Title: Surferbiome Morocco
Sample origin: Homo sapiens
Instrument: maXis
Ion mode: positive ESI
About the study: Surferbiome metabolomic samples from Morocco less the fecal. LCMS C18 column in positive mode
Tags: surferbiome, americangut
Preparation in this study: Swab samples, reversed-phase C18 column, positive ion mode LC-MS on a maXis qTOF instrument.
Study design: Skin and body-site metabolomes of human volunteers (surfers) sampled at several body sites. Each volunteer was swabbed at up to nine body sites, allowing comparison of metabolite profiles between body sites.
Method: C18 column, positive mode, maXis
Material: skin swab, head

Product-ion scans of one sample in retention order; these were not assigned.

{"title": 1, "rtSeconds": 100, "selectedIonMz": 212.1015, "ms2": [[83.907, 10.9], [105.034, 54.0], [105.074, 20.2], [106.041, 16.6], [123.044, 13.4], [123.082, 11.1], [149.060, 100.0], [150.064, 28.2], [167.012, 9.7], [188.137, 9.4]]}

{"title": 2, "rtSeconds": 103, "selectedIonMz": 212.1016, "ms2": [[85.065, 6.0], [98.033, 7.0], [105.035, 47.9], [106.037, 16.4], [143.998, 6.3], [149.062, 100.0], [150.063, 9.4], [169.088, 6.3], [193.079, 6.5], [195.120, 8.0]]}

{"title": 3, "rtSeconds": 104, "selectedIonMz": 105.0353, "ms2": [[104.106, 18.3], [104.909, 25.7], [105.036, 100.0], [105.070, 21.1]]}

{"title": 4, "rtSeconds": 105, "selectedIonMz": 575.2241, "ms2": [[198.971, 15.4], [233.082, 24.3], [249.110, 13.8], [261.111, 29.0], [272.075, 17.0], [317.136, 14.7], [330.095, 14.7], [337.102, 61.8], [365.139, 100.0], [426.704, 14.1]]}

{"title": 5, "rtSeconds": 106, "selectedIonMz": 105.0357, "ms2": [[98.867, 34.7], [105.036, 100.0]]}

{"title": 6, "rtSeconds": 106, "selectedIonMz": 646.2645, "ms2": [[90.056, 11.6], [105.039, 12.1], [149.027, 11.8], [149.062, 100.0], [150.064, 23.0], [315.123, 78.9], [316.124, 17.7], [332.152, 37.0], [337.104, 18.6], [515.655, 10.7]]}

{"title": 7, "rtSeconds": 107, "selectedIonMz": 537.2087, "ms2": [[223.089, 11.6], [225.112, 25.7], [234.134, 8.6], [251.217, 9.8], [281.104, 8.2], [337.107, 100.0], [337.168, 14.0], [338.107, 33.8], [339.054, 8.6], [346.078, 8.5]]}

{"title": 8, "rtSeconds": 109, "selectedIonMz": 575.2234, "ms2": [[243.119, 23.8], [245.070, 27.6], [261.108, 31.8], [265.113, 26.8], [301.167, 24.1], [336.089, 29.9], [337.105, 93.8], [339.112, 39.1], [365.138, 100.0], [433.096, 26.8]]}

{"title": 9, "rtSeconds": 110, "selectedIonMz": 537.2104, "ms2": [[195.154, 7.5], [225.114, 17.7], [281.067, 7.3], [318.135, 7.0], [336.877, 7.7], [337.107, 100.0], [338.108, 20.9], [339.111, 8.1], [358.104, 7.1], [533.769, 7.8]]}

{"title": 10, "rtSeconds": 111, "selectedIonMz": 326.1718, "ms2": [[97.067, 23.7], [104.108, 18.3], [110.071, 18.0], [114.095, 17.7], [125.021, 20.2], [171.033, 19.6], [280.165, 20.4], [281.172, 20.7], [286.082, 18.8], [326.171, 100.0]]}

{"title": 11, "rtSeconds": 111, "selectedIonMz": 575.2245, "ms2": [[183.114, 22.8], [210.055, 18.7], [214.047, 20.2], [261.111, 60.8], [263.096, 24.2], [337.105, 85.0], [365.136, 100.0], [366.137, 51.3], [393.104, 19.0], [423.138, 21.3]]}

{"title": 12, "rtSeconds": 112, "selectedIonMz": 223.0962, "ms2": [[89.941, 19.8], [119.085, 17.4], [122.109, 16.8], [163.125, 16.5], [179.117, 19.6], [203.055, 19.6], [205.057, 15.7], [205.106, 33.6], [211.056, 17.9], [223.093, 100.0]]}

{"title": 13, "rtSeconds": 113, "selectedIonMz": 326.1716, "ms2": [[89.064, 20.2], [150.043, 20.4], [179.909, 21.0], [216.122, 19.4], [265.265, 24.1], [280.166, 41.7], [281.170, 18.8], [291.205, 22.5], [308.166, 19.6], [326.174, 100.0]]}

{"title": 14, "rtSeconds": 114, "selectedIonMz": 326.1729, "ms2": [[125.098, 34.7], [133.090, 35.8], [147.111, 35.8], [182.036, 38.9], [183.102, 48.4], [185.160, 34.7], [266.140, 39.5], [280.169, 68.4], [289.089, 35.3], [326.173, 100.0]]}

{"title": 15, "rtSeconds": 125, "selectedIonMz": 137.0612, "ms2": [[81.095, 10.3], [106.046, 18.4], [107.956, 3.4], [113.040, 18.2], [120.013, 2.5], [121.065, 11.2], [137.063, 100.0]]}

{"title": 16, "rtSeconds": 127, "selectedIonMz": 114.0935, "ms2": [[80.028, 9.4], [97.029, 11.3], [97.067, 11.8], [114.093, 100.0]]}

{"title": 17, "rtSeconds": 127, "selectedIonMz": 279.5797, "ms2": [[91.056, 40.8], [97.102, 31.4], [185.082, 33.3], [229.001, 28.2], [233.132, 27.8], [244.127, 30.2], [259.065, 40.0], [268.071, 100.0], [270.098, 35.7], [277.088, 27.8]]}

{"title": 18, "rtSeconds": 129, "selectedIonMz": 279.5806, "ms2": [[153.061, 20.4], [162.027, 16.8], [185.082, 18.0], [214.104, 17.2], [217.006, 16.4], [259.065, 40.9], [261.140, 20.9], [263.089, 23.3], [267.117, 17.2], [268.070, 100.0]]}

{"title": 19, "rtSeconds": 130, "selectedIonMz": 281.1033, "ms2": [[180.093, 28.9], [195.045, 58.6], [207.066, 42.5], [232.064, 48.0], [259.064, 49.1], [265.141, 42.8], [268.072, 100.0], [269.083, 52.7], [279.194, 38.5], [281.104, 32.2]]}

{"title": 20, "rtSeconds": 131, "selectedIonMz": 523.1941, "ms2": [[195.105, 5.4], [209.081, 12.8], [211.075, 4.8], [242.138, 4.4], [311.126, 7.2], [337.107, 100.0], [338.109, 25.4], [339.144, 5.0], [361.127, 5.0], [365.144, 4.8]]}

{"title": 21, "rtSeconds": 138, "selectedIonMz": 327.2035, "ms2": [[124.083, 39.2], [133.090, 62.0], [177.108, 40.4], [231.087, 42.7], [251.065, 42.1], [273.145, 43.3], [288.069, 39.8], [295.194, 42.7], [325.165, 100.0], [327.199, 59.1]]}

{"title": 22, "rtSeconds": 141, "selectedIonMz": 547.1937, "ms2": [[104.856, 9.7], [163.079, 12.2], [233.082, 16.9], [251.128, 11.8], [284.151, 17.2], [337.106, 100.0], [338.106, 35.8], [339.115, 14.1], [365.139, 22.0], [544.750, 9.1]]}

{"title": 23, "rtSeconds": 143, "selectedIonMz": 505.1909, "ms2": [[163.059, 44.9], [181.091, 75.0], [199.102, 100.0], [265.105, 51.0], [276.063, 39.3], [283.155, 52.1], [289.109, 42.4], [323.143, 40.3], [337.107, 56.1], [367.136, 39.3]]}

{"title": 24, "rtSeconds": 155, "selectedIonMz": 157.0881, "ms2": [[83.087, 89.6], [87.079, 6.9], [97.067, 7.6], [111.082, 100.0], [112.086, 8.1], [113.098, 10.1], [129.094, 14.9], [139.076, 26.5], [149.061, 7.2], [157.090, 51.8]]}

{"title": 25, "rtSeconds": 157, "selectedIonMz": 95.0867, "ms2": [[83.539, 29.2], [95.087, 100.0]]}

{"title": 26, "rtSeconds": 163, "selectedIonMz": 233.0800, "ms2": [[125.096, 22.2], [143.111, 25.5], [190.044, 22.2], [202.059, 22.9], [209.065, 23.2], [209.994, 24.2], [213.259, 23.9], [215.143, 22.9], [223.083, 22.5], [233.079, 100.0]]}

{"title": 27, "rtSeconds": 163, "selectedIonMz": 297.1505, "ms2": [[95.051, 67.5], [153.089, 65.7], [171.135, 49.1], [199.083, 47.9], [211.074, 87.1], [225.091, 60.1], [237.096, 100.0], [267.095, 84.0], [275.252, 51.5], [279.143, 69.3]]}

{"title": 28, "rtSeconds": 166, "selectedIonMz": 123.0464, "ms2": [[79.055, 25.9], [82.878, 1.7], [91.902, 4.6], [95.084, 13.5], [100.037, 13.5], [105.042, 14.8], [105.070, 9.9], [105.108, 1.9], [111.039, 12.0], [123.047, 100.0]]}

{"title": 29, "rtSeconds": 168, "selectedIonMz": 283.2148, "ms2": [[112.088, 64.1], [113.089, 9.1], [121.030, 6.6], [131.086, 6.5], [181.054, 9.9], [237.031, 5.4], [247.130, 5.4], [265.070, 6.3], [265.143, 13.8], [283.215, 100.0]]}

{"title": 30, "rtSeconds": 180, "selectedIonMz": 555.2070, "ms2": [[151.075, 16.1], [165.055, 16.5], [181.051, 100.0], [199.063, 43.8], [277.112, 16.9], [285.138, 15.8], [291.123, 22.6], [295.155, 15.2], [337.109, 21.5], [343.105, 41.5]]}

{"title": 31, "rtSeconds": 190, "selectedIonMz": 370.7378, "ms2": [[99.045, 53.9], [133.087, 81.6], [143.110, 49.8], [149.097, 45.7], [165.096, 43.3], [167.075, 44.1], [199.128, 39.2], [211.172, 72.3], [351.219, 62.5], [369.224, 100.0]]}

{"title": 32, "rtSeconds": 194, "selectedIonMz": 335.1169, "ms2": [[105.036, 15.5], [145.017, 4.8], [149.063, 16.5], [150.063, 11.3], [178.998, 11.2], [207.054, 9.9], [230.072, 100.0], [249.043, 5.4], [267.055, 12.3], [285.064, 6.9]]}

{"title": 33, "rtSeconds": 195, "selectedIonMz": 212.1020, "ms2": [[105.036, 34.1], [106.039, 3.4], [149.063, 100.0], [150.065, 11.1], [151.068, 2.1]]}

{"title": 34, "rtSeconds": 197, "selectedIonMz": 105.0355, "ms2": [[77.039, 6.7], [98.996, 7.1], [105.035, 100.0]]}

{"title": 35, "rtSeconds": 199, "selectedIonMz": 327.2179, "ms2": [[97.066, 58.5], [99.044, 63.1], [109.067, 92.1], [118.089, 92.1], [125.097, 100.0], [155.108, 54.3], [291.197, 73.9], [291.216, 59.3], [293.178, 93.0], [309.212, 78.9]]}

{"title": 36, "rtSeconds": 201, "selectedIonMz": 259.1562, "ms2": [[123.124, 53.7], [133.104, 47.5], [138.068, 45.1], [139.113, 65.4], [143.111, 56.2], [187.134, 92.0], [188.972, 42.6], [195.134, 42.0], [223.122, 42.0], [259.154, 100.0]]}

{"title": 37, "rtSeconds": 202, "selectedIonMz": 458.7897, "ms2": [[89.061, 61.5], [133.088, 100.0], [163.079, 28.2], [175.095, 22.8], [177.114, 23.2], [199.134, 41.8], [221.140, 35.7], [405.233, 23.9], [421.279, 22.1], [450.284, 27.7]]}

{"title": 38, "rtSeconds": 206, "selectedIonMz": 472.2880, "ms2": [[89.061, 42.4], [124.081, 40.3], [133.087, 100.0], [133.104, 31.8], [177.114, 76.1], [221.140, 67.0], [233.080, 37.6], [270.118, 39.4], [470.263, 32.1], [472.293, 32.7]]}

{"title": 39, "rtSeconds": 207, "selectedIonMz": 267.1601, "ms2": [[105.033, 37.4], [107.090, 36.8], [121.100, 40.6], [125.097, 57.1], [161.101, 36.8], [196.091, 36.8], [204.079, 45.6], [249.119, 51.7], [249.143, 39.0], [267.156, 100.0]]}

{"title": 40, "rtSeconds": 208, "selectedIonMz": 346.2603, "ms2": [[93.071, 41.6], [163.074, 65.9], [165.083, 27.6], [205.163, 29.2], [293.216, 40.9], [310.204, 27.3], [311.225, 40.3], [312.224, 28.2], [328.246, 32.8], [346.256, 100.0]]}

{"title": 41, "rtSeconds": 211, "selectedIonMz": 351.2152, "ms2": [[89.059, 10.6], [121.103, 15.9], [133.087, 10.1], [165.098, 10.6], [171.076, 10.0], [182.124, 10.2], [315.188, 12.7], [315.228, 10.0], [335.182, 11.6], [351.215, 100.0]]}

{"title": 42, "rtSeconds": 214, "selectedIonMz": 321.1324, "ms2": [[99.049, 5.0], [121.107, 5.3], [133.103, 5.0], [149.098, 7.1], [171.101, 7.9], [216.111, 5.6], [243.126, 4.9], [271.069, 5.0], [305.176, 8.4], [321.134, 100.0]]}

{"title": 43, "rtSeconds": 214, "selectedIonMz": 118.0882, "ms2": [[117.103, 26.4], [118.018, 11.5], [118.089, 100.0], [118.122, 20.9]]}

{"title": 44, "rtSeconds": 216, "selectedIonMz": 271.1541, "ms2": [[123.121, 89.3], [124.123, 60.7], [151.115, 63.4], [155.111, 58.1], [193.154, 58.1], [209.119, 100.0], [219.141, 64.3], [237.149, 74.1], [253.142, 83.9], [263.113, 67.9]]}

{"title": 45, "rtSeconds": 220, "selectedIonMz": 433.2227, "ms2": [[107.052, 58.4], [109.103, 35.8], [131.051, 40.5], [167.072, 35.8], [213.109, 39.1], [213.129, 53.7], [245.139, 49.6], [307.169, 100.0], [397.253, 37.6], [431.225, 49.6]]}

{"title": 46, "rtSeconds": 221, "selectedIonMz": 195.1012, "ms2": [[89.064, 10.5], [105.034, 7.7], [133.105, 12.5], [134.072, 10.1], [150.972, 10.5], [162.072, 9.9], [163.037, 9.0], [177.112, 11.2], [178.119, 10.3], [195.100, 100.0]]}

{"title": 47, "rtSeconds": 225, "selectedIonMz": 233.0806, "ms2": [[123.082, 6.7], [130.876, 5.8], [133.066, 5.7], [151.109, 7.7], [192.103, 7.8], [197.013, 6.4], [202.107, 11.0], [215.022, 6.1], [215.132, 10.7], [233.081, 100.0]]}

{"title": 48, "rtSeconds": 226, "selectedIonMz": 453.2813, "ms2": [[89.064, 20.5], [133.088, 31.6], [183.102, 17.5], [237.117, 14.6], [251.081, 16.7], [251.130, 14.3], [417.267, 15.5], [433.259, 12.5], [451.267, 100.0], [453.279, 26.4]]}

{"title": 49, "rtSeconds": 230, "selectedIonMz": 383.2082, "ms2": [[99.042, 69.4], [117.095, 56.4], [187.118, 69.4], [209.122, 57.8], [213.113, 81.0], [253.142, 51.7], [349.198, 62.6], [350.200, 53.1], [365.196, 74.9], [381.187, 100.0]]}

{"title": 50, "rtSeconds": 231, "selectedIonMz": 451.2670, "ms2": [[177.113, 12.1], [184.076, 11.3], [228.132, 10.7], [231.103, 13.3], [335.181, 18.7], [433.252, 13.1], [433.262, 12.2], [448.256, 13.2], [449.256, 34.8], [451.267, 100.0]]}

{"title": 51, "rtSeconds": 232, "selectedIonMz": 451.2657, "ms2": [[163.115, 20.7], [195.103, 18.5], [229.136, 16.6], [241.147, 19.3], [245.140, 25.9], [282.167, 20.1], [449.214, 38.2], [449.251, 81.4], [449.324, 24.3], [451.269, 100.0]]}

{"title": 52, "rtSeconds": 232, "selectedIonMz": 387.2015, "ms2": [[127.117, 58.0], [163.114, 45.7], [209.124, 41.1], [229.150, 53.4], [351.214, 100.0], [352.221, 44.8], [369.194, 51.1], [369.256, 55.3], [385.218, 53.0], [387.203, 56.6]]}

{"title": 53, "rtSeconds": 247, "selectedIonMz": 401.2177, "ms2": [[111.082, 21.2], [125.100, 35.4], [151.111, 25.3], [155.107, 32.5], [157.086, 26.1], [167.109, 21.0], [171.111, 23.4], [177.133, 21.0], [399.311, 31.2], [401.220, 100.0]]}

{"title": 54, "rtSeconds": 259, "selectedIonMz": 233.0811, "ms2": [[105.036, 23.6], [157.020, 14.2], [176.166, 12.0], [180.112, 13.1], [199.169, 15.3], [209.059, 13.4], [209.090, 17.1], [211.110, 12.0], [217.148, 17.1], [233.082, 100.0]]}

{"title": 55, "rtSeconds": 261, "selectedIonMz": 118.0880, "ms2": [[108.072, 11.9], [118.089, 100.0]]}

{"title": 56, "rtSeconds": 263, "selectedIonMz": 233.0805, "ms2": [[93.022, 8.3], [105.038, 11.5], [155.170, 6.3], [167.966, 6.0], [177.130, 7.0], [181.124, 9.0], [187.110, 7.6], [198.954, 6.7], [210.100, 6.3], [233.079, 100.0]]}

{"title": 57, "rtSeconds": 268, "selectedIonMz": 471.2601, "ms2": [[107.094, 42.5], [125.096, 48.9], [167.108, 34.5], [227.129, 52.6], [261.112, 94.5], [417.309, 34.9], [435.272, 59.6], [453.328, 45.9], [454.261, 36.7], [471.258, 100.0]]}

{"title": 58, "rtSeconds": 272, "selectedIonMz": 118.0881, "ms2": [[91.056, 26.5], [101.068, 27.8], [118.087, 100.0]]}

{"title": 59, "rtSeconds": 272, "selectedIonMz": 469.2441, "ms2": [[171.835, 12.3], [175.116, 15.1], [209.116, 12.6], [225.114, 16.7], [233.077, 13.6], [261.113, 22.2], [351.217, 12.1], [435.310, 12.0], [467.226, 31.3], [469.242, 100.0]]}

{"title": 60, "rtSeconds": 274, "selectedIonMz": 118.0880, "ms2": [[88.000, 2.7], [91.060, 12.8], [97.996, 10.2], [118.087, 100.0]]}

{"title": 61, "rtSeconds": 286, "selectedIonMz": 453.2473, "ms2": [[125.097, 15.6], [197.130, 9.0], [203.154, 15.5], [233.081, 24.6], [329.181, 9.3], [398.287, 9.4], [407.159, 9.6], [433.310, 9.4], [451.271, 22.5], [453.246, 100.0]]}

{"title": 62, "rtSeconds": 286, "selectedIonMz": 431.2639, "ms2": [[119.090, 45.0], [227.128, 72.3], [229.142, 44.2], [243.159, 42.2], [245.143, 100.0], [395.275, 60.3], [411.283, 40.6], [413.255, 99.6], [414.259, 58.6], [429.281, 39.8]]}

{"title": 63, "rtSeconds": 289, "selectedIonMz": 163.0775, "ms2": [[91.037, 18.2], [105.033, 100.0], [107.084, 22.2], [113.844, 17.3], [130.075, 25.3], [135.122, 30.2], [138.985, 17.8], [140.023, 28.0], [152.073, 32.4], [163.079, 99.1]]}

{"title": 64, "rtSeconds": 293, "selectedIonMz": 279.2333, "ms2": [[91.056, 20.3], [95.088, 19.7], [109.101, 22.5], [113.098, 25.3], [117.069, 17.3], [163.109, 17.9], [191.088, 21.1], [233.135, 29.0], [261.227, 18.6], [279.235, 100.0]]}

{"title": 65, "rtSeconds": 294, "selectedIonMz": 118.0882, "ms2": [[89.038, 13.5], [100.114, 8.0], [118.089, 100.0]]}

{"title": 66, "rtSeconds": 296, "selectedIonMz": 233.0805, "ms2": [[97.079, 10.3], [99.083, 9.4], [180.096, 9.1], [181.111, 12.1], [186.099, 14.3], [188.101, 9.7], [200.094, 9.5], [209.090, 10.3], [212.864, 9.1], [233.081, 100.0]]}

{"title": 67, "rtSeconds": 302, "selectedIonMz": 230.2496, "ms2": [[105.034, 7.1], [106.037, 6.8], [109.066, 6.1], [119.087, 6.1], [147.041, 6.2], [193.156, 6.9], [201.046, 6.4], [211.096, 8.0], [213.093, 6.1], [230.249, 100.0]]}

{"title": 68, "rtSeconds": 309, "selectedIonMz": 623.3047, "ms2": [[211.093, 19.1], [227.129, 9.4], [337.112, 15.8], [435.207, 13.0], [437.212, 14.9], [587.337, 9.7], [621.294, 10.2], [621.356, 12.3], [621.392, 14.3], [623.304, 100.0]]}

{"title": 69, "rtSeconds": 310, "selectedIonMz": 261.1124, "ms2": [[149.103, 45.3], [160.077, 54.7], [175.057, 41.2], [187.139, 44.6], [196.179, 45.3], [204.144, 48.7], [211.081, 52.1], [222.845, 41.2], [242.224, 39.2], [261.115, 100.0]]}

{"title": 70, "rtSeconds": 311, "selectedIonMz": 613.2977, "ms2": [[143.105, 25.3], [167.117, 16.4], [227.062, 15.6], [227.130, 53.4], [263.091, 15.7], [283.084, 16.4], [425.185, 37.4], [593.330, 16.1], [611.329, 36.8], [613.294, 100.0]]}

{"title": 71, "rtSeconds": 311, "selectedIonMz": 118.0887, "ms2": [[91.052, 9.0], [118.088, 100.0]]}

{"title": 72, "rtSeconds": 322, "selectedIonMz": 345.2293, "ms2": [[97.108, 50.2], [105.034, 90.2], [149.059, 57.7], [163.079, 100.0], [164.081, 49.0], [165.091, 45.5], [189.115, 71.0], [249.050, 45.9], [265.216, 49.4], [329.266, 52.9]]}

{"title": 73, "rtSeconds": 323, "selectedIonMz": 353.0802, "ms2": [[149.061, 11.2], [157.103, 11.7], [167.104, 11.6], [170.140, 11.1], [176.137, 10.5], [189.131, 14.5], [319.232, 15.2], [333.206, 24.4], [337.231, 25.0], [353.080, 100.0]]}

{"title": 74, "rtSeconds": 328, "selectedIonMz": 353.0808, "ms2": [[93.070, 11.8], [99.047, 10.1], [149.102, 13.6], [155.143, 12.5], [157.103, 9.5], [201.111, 10.1], [217.181, 9.5], [331.192, 17.5], [332.204, 9.9], [353.080, 100.0]]}

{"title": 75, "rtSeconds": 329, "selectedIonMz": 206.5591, "ms2": [[105.035, 100.0], [106.037, 11.5], [160.992, 33.4], [179.004, 19.0], [186.040, 11.2], [191.021, 12.2], [195.050, 90.2], [196.122, 11.7], [197.015, 14.3], [204.057, 30.0]]}

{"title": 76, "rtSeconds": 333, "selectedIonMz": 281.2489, "ms2": [[81.070, 100.0], [105.035, 65.6], [120.089, 59.8], [125.102, 63.1], [125.135, 69.7], [137.097, 94.2], [138.138, 70.5], [151.153, 59.8], [179.150, 63.1], [263.248, 59.0]]}

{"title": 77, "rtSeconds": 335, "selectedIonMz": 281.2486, "ms2": [[83.086, 67.1], [97.104, 58.4], [109.103, 100.0], [111.117, 74.5], [138.103, 47.2], [147.124, 47.8], [153.167, 60.9], [217.196, 55.3], [245.228, 62.1], [263.239, 55.3]]}

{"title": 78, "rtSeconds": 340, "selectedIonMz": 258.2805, "ms2": [[83.100, 13.8], [95.085, 14.2], [119.090, 14.6], [137.102, 14.6], [141.093, 13.8], [193.202, 15.6], [207.112, 13.4], [221.195, 18.9], [240.271, 14.6], [258.282, 100.0]]}

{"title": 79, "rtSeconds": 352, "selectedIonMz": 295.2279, "ms2": [[149.133, 22.3], [165.130, 33.5], [181.123, 18.7], [241.199, 37.6], [250.230, 18.7], [255.233, 25.5], [259.214, 24.4], [276.159, 18.2], [277.217, 100.0], [279.237, 46.2]]}

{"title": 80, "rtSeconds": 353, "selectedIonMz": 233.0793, "ms2": [[91.073, 26.9], [109.035, 20.3], [117.029, 17.4], [128.152, 19.0], [158.081, 18.4], [182.075, 21.0], [200.060, 21.6], [209.067, 22.6], [217.108, 19.3], [233.078, 100.0]]}

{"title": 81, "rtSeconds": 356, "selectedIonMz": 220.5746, "ms2": [[105.035, 100.0], [160.992, 45.7], [178.125, 13.2], [179.001, 22.1], [182.993, 12.1], [187.120, 13.6], [197.014, 18.7], [200.984, 12.3], [209.067, 42.8], [215.024, 16.0]]}

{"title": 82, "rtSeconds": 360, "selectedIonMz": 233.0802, "ms2": [[105.035, 28.3], [125.992, 9.9], [140.119, 11.4], [189.108, 10.5], [194.127, 11.4], [200.013, 11.4], [209.067, 15.9], [213.137, 9.4], [215.019, 9.7], [233.079, 100.0]]}

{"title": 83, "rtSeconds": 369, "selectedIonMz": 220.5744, "ms2": [[105.036, 100.0], [160.992, 38.5], [163.078, 59.6], [179.004, 22.5], [196.163, 17.2], [197.011, 25.6], [209.066, 42.8], [212.986, 16.4], [215.027, 22.1], [218.072, 24.6]]}

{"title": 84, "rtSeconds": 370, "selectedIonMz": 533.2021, "ms2": [[105.034, 40.8], [163.076, 59.4], [171.106, 9.3], [193.089, 12.8], [301.112, 12.2], [362.128, 100.0], [381.104, 10.8], [399.110, 13.5], [503.134, 31.8], [531.348, 8.9]]}

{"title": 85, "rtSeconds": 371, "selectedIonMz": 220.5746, "ms2": [[93.070, 16.3], [105.034, 92.7], [119.950, 16.5], [160.991, 28.2], [163.076, 64.5], [179.003, 20.2], [197.013, 25.2], [209.068, 100.0], [210.069, 15.8], [215.022, 17.2]]}

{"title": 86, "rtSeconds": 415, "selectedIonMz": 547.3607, "ms2": [[97.104, 1.6], [155.100, 2.3], [227.129, 2.0], [287.178, 1.8], [337.106, 3.2], [487.359, 2.0], [529.365, 1.6], [544.383, 2.2], [545.404, 100.0], [547.361, 67.7]]}

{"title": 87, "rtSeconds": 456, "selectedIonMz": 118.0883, "ms2": [[99.949, 10.9], [118.088, 100.0]]}

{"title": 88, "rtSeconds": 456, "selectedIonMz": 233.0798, "ms2": [[116.968, 9.0], [125.096, 8.7], [131.995, 10.8], [178.998, 10.1], [200.122, 11.0], [215.068, 11.0], [233.081, 100.0]]}

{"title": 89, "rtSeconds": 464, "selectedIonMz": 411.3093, "ms2": [[81.071, 13.3], [99.122, 16.1], [143.083, 13.7], [145.106, 13.5], [154.092, 14.5], [189.168, 13.5], [191.109, 13.5], [356.318, 16.9], [393.359, 29.6], [411.310, 100.0]]}

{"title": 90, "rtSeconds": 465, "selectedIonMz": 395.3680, "ms2": [[95.088, 17.4], [121.103, 20.7], [145.102, 35.4], [149.063, 32.8], [149.133, 19.0], [159.122, 29.8], [161.135, 22.6], [199.150, 24.5], [227.200, 24.3], [395.367, 100.0]]}

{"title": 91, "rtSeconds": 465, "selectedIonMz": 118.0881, "ms2": [[103.800, 11.6], [107.522, 11.8], [118.087, 100.0]]}

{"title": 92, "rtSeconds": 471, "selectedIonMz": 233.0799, "ms2": [[95.085, 26.2], [123.123, 18.8], [130.027, 16.0], [136.925, 28.1], [137.132, 14.8], [173.014, 10.5], [179.094, 13.7], [182.024, 2.3], [233.081, 100.0]]}

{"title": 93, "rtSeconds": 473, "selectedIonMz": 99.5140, "ms2": [[88.005, 35.9], [91.508, 58.8], [98.011, 49.6], [99.514, 100.0]]}

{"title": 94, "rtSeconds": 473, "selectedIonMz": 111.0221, "ms2": [[97.015, 60.8], [98.011, 45.4], [100.015, 100.0]]}

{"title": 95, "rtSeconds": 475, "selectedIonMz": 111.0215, "ms2": [[88.005, 58.7], [89.004, 95.7], [90.002, 100.0]]}

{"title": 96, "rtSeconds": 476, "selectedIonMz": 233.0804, "ms2": [[105.034, 18.0], [177.128, 14.1], [191.012, 20.0], [215.132, 14.8], [216.083, 16.1], [233.081, 100.0]]}

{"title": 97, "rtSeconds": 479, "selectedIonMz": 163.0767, "ms2": [[105.042, 47.3], [145.180, 4.1], [153.983, 39.9], [163.079, 100.0]]}

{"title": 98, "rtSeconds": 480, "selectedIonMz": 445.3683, "ms2": [[95.087, 13.7], [111.117, 9.2], [191.107, 9.3], [222.234, 9.6], [273.190, 10.0], [425.349, 11.7], [427.353, 12.4], [428.361, 14.5], [443.336, 18.1], [445.368, 100.0]]}

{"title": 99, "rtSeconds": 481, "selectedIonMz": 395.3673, "ms2": [[109.106, 15.2], [159.121, 22.6], [201.164, 17.5], [241.204, 14.3], [295.248, 23.9], [377.325, 20.9], [377.413, 15.2], [393.209, 18.6], [393.355, 40.0], [395.368, 100.0]]}

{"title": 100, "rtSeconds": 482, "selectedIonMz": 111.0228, "ms2": [[79.998, 55.1], [87.005, 53.6], [88.005, 66.9], [89.002, 89.7], [91.003, 55.9], [97.964, 35.4], [98.962, 35.4], [101.013, 63.8], [104.935, 41.7], [109.018, 100.0]]}

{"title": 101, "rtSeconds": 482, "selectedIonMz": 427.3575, "ms2": [[109.103, 31.3], [121.104, 35.1], [161.135, 43.7], [192.182, 35.8], [331.259, 28.2], [411.366, 30.4], [425.294, 26.6], [425.333, 41.1], [425.376, 32.3], [427.353, 100.0]]}

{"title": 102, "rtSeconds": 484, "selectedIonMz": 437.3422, "ms2": [[183.117, 2.6], [187.150, 2.4], [253.192, 2.2], [267.161, 2.1], [390.289, 2.4], [401.339, 2.1], [419.341, 2.1], [419.373, 3.3], [421.354, 2.0], [437.343, 100.0]]}

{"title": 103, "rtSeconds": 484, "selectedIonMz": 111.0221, "ms2": [[97.008, 77.2], [100.009, 100.0], [107.966, 39.2], [109.020, 70.9]]}

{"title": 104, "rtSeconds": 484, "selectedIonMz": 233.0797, "ms2": [[113.963, 6.3], [125.083, 5.0], [125.099, 12.2], [127.986, 7.6], [137.137, 10.9], [166.980, 8.2], [175.133, 3.6], [191.084, 12.4], [231.123, 9.4], [233.079, 100.0]]}

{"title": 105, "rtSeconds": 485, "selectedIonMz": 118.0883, "ms2": [[101.127, 12.8], [118.088, 100.0]]}

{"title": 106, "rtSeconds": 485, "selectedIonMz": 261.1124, "ms2": [[133.109, 23.4], [134.153, 27.1], [171.993, 22.4], [172.011, 11.5], [184.114, 26.6], [196.034, 9.4], [202.098, 21.9], [207.140, 20.8], [225.154, 15.1], [261.115, 100.0]]}

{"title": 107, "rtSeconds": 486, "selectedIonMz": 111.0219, "ms2": [[87.003, 80.9], [88.007, 80.9], [89.004, 73.5], [97.014, 100.0], [98.009, 89.7], [98.873, 63.2], [99.017, 80.9], [100.012, 80.9], [100.110, 82.4], [101.013, 97.1]]}

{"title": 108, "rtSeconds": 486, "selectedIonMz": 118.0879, "ms2": [[117.102, 23.0], [117.962, 29.1], [118.089, 100.0], [118.132, 23.9]]}

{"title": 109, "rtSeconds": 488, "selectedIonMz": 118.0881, "ms2": [[88.104, 23.4], [118.088, 100.0]]}

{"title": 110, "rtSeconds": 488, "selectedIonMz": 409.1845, "ms2": [[149.136, 18.8], [162.140, 19.4], [172.119, 100.0], [173.116, 39.6], [195.098, 19.4], [204.087, 28.1], [228.180, 20.2], [275.185, 19.9], [297.287, 17.7], [371.344, 17.4]]}

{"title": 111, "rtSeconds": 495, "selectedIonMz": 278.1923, "ms2": [[93.070, 16.9], [95.052, 19.7], [155.998, 20.8], [178.087, 19.4], [190.080, 20.8], [191.088, 23.1], [233.138, 32.7], [234.161, 17.5], [243.174, 16.9], [278.189, 100.0]]}

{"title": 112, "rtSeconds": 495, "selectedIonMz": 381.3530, "ms2": [[95.088, 16.8], [133.104, 13.9], [145.105, 14.2], [147.116, 18.6], [158.128, 10.0], [159.119, 9.9], [203.182, 9.9], [255.216, 11.2], [363.313, 13.7], [381.350, 100.0]]}

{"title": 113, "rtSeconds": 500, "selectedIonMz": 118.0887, "ms2": [[113.993, 15.8], [118.088, 100.0]]}

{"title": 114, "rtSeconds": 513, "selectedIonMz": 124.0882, "ms2": [[84.060, 12.5], [115.967, 10.2], [124.089, 100.0]]}

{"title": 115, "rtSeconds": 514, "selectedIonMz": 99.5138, "ms2": [[97.518, 100.0], [99.511, 83.0]]}

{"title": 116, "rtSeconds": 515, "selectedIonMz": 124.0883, "ms2": [[87.953, 6.4], [88.873, 10.0], [107.061, 9.7], [115.973, 10.1], [124.090, 100.0]]}

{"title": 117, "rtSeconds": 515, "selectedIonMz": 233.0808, "ms2": [[96.111, 4.8], [113.901, 1.4], [192.140, 6.4], [200.975, 10.3], [213.096, 16.7], [219.154, 7.1], [233.081, 100.0]]}

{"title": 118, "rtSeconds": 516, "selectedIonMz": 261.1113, "ms2": [[161.134, 11.8], [172.113, 13.4], [176.831, 12.9], [211.893, 15.8], [225.112, 16.9], [230.878, 15.3], [236.910, 15.0], [243.103, 19.0], [255.910, 11.3], [261.113, 100.0]]}
